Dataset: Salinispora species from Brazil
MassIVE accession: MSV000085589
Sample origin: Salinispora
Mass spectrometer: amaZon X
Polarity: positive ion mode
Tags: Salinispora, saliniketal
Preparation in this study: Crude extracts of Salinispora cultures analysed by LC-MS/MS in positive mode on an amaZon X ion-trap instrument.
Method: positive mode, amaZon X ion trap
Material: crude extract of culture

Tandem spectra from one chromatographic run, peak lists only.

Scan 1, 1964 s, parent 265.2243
strong (>30%): 236.9716
medium (5-30%): 208.9916 237.1488 207.9909
weak (<5%): 233.1135

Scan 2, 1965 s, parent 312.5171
strong (>30%): 293.2822 295.2492 275.2423
medium (5-30%): 264.8984 267.0854 269.1152 223.1111

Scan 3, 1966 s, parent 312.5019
strong (>30%): 295.2738

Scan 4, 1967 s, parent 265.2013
strong (>30%): 236.9805
medium (5-30%): 247.1174 236.1785
weak (<5%): 204.8951 238.0231

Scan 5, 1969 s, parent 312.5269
strong (>30%): 295.1133

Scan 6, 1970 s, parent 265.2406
strong (>30%): 237.0594 209.0231
medium (5-30%): 232.9601 236.0205 247.1468

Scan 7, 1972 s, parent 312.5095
strong (>30%): 229.8667
medium (5-30%): 277.0852
weak (<5%): 295.1562

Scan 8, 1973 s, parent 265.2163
strong (>30%): 237.0628
medium (5-30%): 207.9289 246.1158

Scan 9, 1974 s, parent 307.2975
strong (>30%): 252.0540 271.2398

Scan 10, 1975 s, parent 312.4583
strong (>30%): 295.1694 247.1806
medium (5-30%): 200.9922 224.0830

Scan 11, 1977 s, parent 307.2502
strong (>30%): 300.0553 262.1786 263.1589
medium (5-30%): 214.0801
weak (<5%): 205.0109 289.1875

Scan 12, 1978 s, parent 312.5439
strong (>30%): 295.0849 270.0858 266.3357 255.9921 280.0228 203.0230
medium (5-30%): 284.1416 222.9863
weak (<5%): 297.0479
